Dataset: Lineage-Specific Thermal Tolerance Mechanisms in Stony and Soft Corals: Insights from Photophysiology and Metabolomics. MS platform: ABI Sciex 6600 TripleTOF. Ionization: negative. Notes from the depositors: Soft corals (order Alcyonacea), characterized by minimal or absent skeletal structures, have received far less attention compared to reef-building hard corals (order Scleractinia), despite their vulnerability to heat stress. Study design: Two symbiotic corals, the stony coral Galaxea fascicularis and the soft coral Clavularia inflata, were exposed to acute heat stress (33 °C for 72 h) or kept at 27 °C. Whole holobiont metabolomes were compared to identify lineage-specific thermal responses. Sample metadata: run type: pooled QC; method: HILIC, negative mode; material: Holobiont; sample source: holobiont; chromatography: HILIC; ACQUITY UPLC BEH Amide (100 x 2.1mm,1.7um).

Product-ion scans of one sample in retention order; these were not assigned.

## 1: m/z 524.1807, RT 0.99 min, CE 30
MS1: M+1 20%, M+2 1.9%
large, 30-100%	335.2198 156.0653
medium, 10-30%	524.1863 331.2614
small, 0-10%	317.2054 273.2191 169.0903 124.0382

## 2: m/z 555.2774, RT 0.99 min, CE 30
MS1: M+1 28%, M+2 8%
large, 30-100%	555.2812
small, 0-10%	225.0067

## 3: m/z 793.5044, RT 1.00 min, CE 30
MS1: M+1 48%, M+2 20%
large, 30-100%	793.5123
small, 0-10%	752.5633 722.4943 303.2282

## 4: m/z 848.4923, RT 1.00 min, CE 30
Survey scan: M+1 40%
large, 30-100%	752.5553
medium, 10-30%	848.4965 754.5653

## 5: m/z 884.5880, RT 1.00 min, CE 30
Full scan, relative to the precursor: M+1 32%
large, 30-100%	790.5319 766.5739 751.5484 708.5153 707.4954
medium, 10-30%	752.5516 681.4857
small, 0-10%	810.6313 117.0157

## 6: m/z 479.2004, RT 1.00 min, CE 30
large, 30-100%	80.9168 78.9191
small, 0-10%	347.2611 336.0857 321.1118 148.0091

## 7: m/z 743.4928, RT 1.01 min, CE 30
large, 30-100%	743.4949
small, 0-10%	253.2187

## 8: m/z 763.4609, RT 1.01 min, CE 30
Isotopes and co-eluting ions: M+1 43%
large, 30-100%	763.4646

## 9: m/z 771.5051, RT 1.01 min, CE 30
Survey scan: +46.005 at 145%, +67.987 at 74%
large, 30-100%	771.5151
medium, 10-30%	763.4672 535.2997
small, 0-10%	535.3283 517.2808 359.2140 307.2547 253.2075 245.0348

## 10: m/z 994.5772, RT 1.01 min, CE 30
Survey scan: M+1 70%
large, 30-100%	227.0211
medium, 10-30%	934.5547 771.5197 229.0011

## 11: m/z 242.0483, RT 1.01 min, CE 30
large, 30-100%	124.0069 78.9181
medium, 10-30%	162.8444 120.0057 112.0396 92.0162 87.0091 80.9603 61.9885 41.9991
small, 0-10%	79.9555 65.9994 43.0218

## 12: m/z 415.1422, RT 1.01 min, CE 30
large, 30-100%	80.9171 78.9189
small, 0-10%	255.2356

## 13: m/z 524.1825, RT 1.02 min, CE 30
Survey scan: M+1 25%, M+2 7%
large, 30-100%	335.2201 156.0666
medium, 10-30%	331.2627 143.0362
small, 0-10%	169.0870 161.0418 124.0386

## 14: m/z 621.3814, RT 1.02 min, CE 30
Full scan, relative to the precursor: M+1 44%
large, 30-100%	621.3806 594.3713
medium, 10-30%	594.3467 577.2402 562.3507 544.3400
small, 0-10%	562.3757 562.3108 550.3051 550.2849 423.2884 227.0282

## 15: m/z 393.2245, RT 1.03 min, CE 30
large, 30-100%	347.2551 248.9756 149.0355 78.9182
medium, 10-30%	365.2678 262.1330 257.2383 247.1327 224.0697 203.1495 177.0249 142.0526 112.0439 80.9200
small, 0-10%	171.0605 143.0504 143.0357 141.0951

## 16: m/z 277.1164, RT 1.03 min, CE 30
large, 30-100%	190.0871 78.9178
medium, 10-30%	152.0199 88.0018
small, 0-10%	108.0204 106.0416 70.0276 61.9910 45.0348 43.0179

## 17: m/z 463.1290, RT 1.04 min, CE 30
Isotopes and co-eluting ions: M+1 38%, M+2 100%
large, 30-100%	78.9188
small, 0-10%	406.2845 307.0704 261.0489 258.0615 155.0698 148.0091 80.9154

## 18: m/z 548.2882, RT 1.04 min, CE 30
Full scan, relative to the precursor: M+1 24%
large, 30-100%	419.2469 359.2206 143.0321
medium, 10-30%	332.1505 226.0061 195.0966 163.0762 117.0168
small, 0-10%	161.0390 152.9967

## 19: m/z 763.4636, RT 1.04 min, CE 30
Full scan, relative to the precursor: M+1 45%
large, 30-100%	763.4666

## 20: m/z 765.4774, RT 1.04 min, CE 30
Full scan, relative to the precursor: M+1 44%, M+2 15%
large, 30-100%	765.4817
small, 0-10%	763.4579

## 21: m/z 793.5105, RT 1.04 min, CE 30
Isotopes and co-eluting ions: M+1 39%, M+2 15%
large, 30-100%	793.5126
small, 0-10%	765.4675 752.5770 752.5477 743.5338

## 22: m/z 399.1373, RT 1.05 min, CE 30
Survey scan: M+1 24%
large, 30-100%	347.2589 210.0069 156.0655
medium, 10-30%	124.0393
small, 0-10%	222.0721 212.0530 208.0624 184.0542 166.0159 126.0566 61.9883

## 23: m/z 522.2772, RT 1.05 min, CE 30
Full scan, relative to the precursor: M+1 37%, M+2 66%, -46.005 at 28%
large, 30-100%	522.2791
medium, 10-30%	393.2353 333.2021
small, 0-10%	407.2513 393.2751 375.2236 347.2555 329.2375 315.1954 288.1060 271.2063 239.2361 226.0123 169.0839 161.0440 152.9959 143.0339 78.9572

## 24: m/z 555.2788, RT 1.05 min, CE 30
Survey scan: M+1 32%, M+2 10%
large, 30-100%	555.2816
small, 0-10%	225.0069

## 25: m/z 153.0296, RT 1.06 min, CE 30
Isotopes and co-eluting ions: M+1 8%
large, 30-100%	108.0205
medium, 10-30%	79.9589

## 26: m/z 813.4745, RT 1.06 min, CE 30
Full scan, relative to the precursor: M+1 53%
large, 30-100%	813.4773
small, 0-10%	795.5226 753.5756 753.5387 752.5569 752.5408 739.5062 739.4828 717.5378 562.3103

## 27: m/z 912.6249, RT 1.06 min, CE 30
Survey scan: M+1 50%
large, 30-100%	794.6005 736.5375 735.5255 723.5145
medium, 10-30%	912.6268 780.5705 779.5891 709.5146
small, 0-10%	813.4796 779.5595 723.5483 722.5023 117.0188

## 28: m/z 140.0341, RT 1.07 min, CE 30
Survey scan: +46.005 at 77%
large, 30-100%	66.0005
medium, 10-30%	67.0190

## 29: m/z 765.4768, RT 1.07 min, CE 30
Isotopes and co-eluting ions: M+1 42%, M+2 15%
large, 30-100%	765.4786
small, 0-10%	763.0495

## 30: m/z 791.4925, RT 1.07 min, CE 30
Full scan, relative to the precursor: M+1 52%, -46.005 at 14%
large, 30-100%	791.4939
medium, 10-30%	765.4703
small, 0-10%	750.5448 741.5126 739.5258 717.5305

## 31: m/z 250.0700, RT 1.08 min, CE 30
large, 30-100%	78.9184 61.9873
medium, 10-30%	99.0310 97.0296 70.0323 65.9985
small, 0-10%	91.0603 41.9960

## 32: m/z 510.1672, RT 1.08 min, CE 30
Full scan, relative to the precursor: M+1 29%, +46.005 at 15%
large, 30-100%	156.0674
medium, 10-30%	124.0392
small, 0-10%	255.2287

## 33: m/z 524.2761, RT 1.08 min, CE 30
large, 30-100%	335.2216 156.0649
medium, 10-30%	524.2766 331.2628 143.0350 124.0396
small, 0-10%	395.2424 317.2109 273.2186 250.0723 169.0858 161.0451

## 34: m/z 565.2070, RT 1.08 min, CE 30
large, 30-100%	422.2731 251.1018 126.0554
medium, 10-30%	404.2588
small, 0-10%	450.3046 449.3098 421.2713 376.1502

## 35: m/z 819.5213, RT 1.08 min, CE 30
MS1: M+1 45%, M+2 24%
large, 30-100%	819.5265
small, 0-10%	783.6108 778.5539 565.3618 565.3295

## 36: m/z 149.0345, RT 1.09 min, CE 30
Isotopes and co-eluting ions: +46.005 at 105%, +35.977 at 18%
large, 30-100%	79.9571 45.0382 43.0235
medium, 10-30%	59.0158

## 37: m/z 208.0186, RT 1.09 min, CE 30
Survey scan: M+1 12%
large, 30-100%	147.0340 136.0400 106.9820 79.9555
medium, 10-30%	142.0861 95.0145 65.9965
small, 0-10%	131.0383

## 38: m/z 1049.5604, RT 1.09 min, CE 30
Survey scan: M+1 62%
large, 30-100%	1049.5581 117.0182
medium, 10-30%	397.1422
small, 0-10%	931.5641 931.5341 860.5805 655.3363 275.2013 116.9365 89.0255

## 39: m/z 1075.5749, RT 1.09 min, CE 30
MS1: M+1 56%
large, 30-100%	1075.5833
medium, 10-30%	957.5529 886.6207 117.0176
small, 0-10%	753.5324 699.3761 699.3491 681.3478 681.3221 655.3232 397.1353 301.2145 89.0242

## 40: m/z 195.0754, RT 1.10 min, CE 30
large, 30-100%	96.9597 95.0145 44.9978 42.0012
medium, 10-30%	79.9582 65.9948
small, 0-10%	94.0307

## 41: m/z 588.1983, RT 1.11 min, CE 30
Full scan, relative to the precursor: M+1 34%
large, 30-100%	399.1377
medium, 10-30%	156.0661
small, 0-10%	405.2823 405.2648 399.1606 347.2598 321.0721 281.1141 256.0443 226.0716 210.0387 208.0564 199.0627 184.0615 148.0045 143.0354 124.0402

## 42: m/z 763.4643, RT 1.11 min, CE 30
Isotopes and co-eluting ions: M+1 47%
large, 30-100%	763.4655

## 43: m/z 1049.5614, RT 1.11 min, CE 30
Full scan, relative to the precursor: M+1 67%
large, 30-100%	1049.5719 763.4671 117.0174
medium, 10-30%	931.5593 931.5223 275.1992
small, 0-10%	860.5917 673.3693 89.0249

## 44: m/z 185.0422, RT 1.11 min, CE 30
large, 30-100%	82.9617 41.0032

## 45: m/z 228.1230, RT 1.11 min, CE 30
large, 30-100%	96.9584
small, 0-10%	97.9599 66.0084

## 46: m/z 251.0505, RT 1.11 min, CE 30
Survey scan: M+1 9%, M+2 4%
large, 30-100%	61.9889

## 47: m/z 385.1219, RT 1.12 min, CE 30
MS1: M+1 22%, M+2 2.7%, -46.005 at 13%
large, 30-100%	156.0646 124.0363 112.0153
medium, 10-30%	226.0707 224.0930 210.0427 185.0418 150.0496 141.0523 138.0542 113.0614 112.0396 97.0254
small, 0-10%	349.2628 221.1582 169.0337 157.0291 85.0297

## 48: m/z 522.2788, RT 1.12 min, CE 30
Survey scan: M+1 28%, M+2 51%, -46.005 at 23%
large, 30-100%	522.2787
medium, 10-30%	393.2394
small, 0-10%	462.2587 407.2553 375.2305 333.2046 315.1964 271.2041 161.0455 152.9954 143.0336 78.9586

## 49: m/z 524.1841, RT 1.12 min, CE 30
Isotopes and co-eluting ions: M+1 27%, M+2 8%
large, 30-100%	335.2189 156.0654
medium, 10-30%	331.2628 143.0334 124.0393
small, 0-10%	522.2864 317.2086 273.2197 250.0720

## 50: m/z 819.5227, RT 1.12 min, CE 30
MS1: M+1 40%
large, 30-100%	819.5251
small, 0-10%	816.8985 745.5464

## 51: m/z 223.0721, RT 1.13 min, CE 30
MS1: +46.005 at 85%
large, 30-100%	136.9941 80.9709 65.9977
medium, 10-30%	80.9627 74.9910 41.9969

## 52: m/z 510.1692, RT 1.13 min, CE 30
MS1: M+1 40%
large, 30-100%	156.0647
medium, 10-30%	124.0396
small, 0-10%	321.1080 185.0444 143.0363 142.0506 112.0166

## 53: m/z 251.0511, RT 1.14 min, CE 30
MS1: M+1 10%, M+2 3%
large, 30-100%	61.9887

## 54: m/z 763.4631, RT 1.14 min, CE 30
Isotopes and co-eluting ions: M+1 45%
large, 30-100%	763.4648

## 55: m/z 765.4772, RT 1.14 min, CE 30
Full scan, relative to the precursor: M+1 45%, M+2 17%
large, 30-100%	765.4784
small, 0-10%	763.4648

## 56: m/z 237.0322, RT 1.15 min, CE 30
large, 30-100%	150.0122 97.0275 79.9570 65.9970 59.0142
medium, 10-30%	151.1159 149.1035 120.0411 119.0583 107.0131

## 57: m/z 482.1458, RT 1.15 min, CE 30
large, 30-100%	346.1017 293.1732
medium, 10-30%	292.1194 275.1990 253.2175 239.0740 224.9991 196.0612 125.0208 117.0166
small, 0-10%	245.0435 143.0364 61.9872

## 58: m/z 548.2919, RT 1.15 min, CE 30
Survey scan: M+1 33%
large, 30-100%	548.2947
medium, 10-30%	419.2565
small, 0-10%	433.2592 419.3097 419.2308 401.2326 377.2522 377.2430 359.2188 226.0116 156.0667 152.9941 78.9564

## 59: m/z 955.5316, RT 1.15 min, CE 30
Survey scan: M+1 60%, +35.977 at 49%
large, 30-100%	955.5367 771.5150 766.5067 766.4750 765.4524 699.3585 397.1402
medium, 10-30%	822.5903 779.5636 778.5497 778.5143 771.4650 768.5464 766.5461 765.4936
small, 0-10%	837.6284 415.1514 379.1241

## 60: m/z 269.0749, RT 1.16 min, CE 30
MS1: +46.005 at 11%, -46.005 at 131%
large, 30-100%	157.0788 80.9650 79.9590 78.9168
medium, 10-30%	237.0296 169.0539 130.0640 67.0003 65.9986 54.0360
small, 0-10%	223.9877 112.0433 69.0346
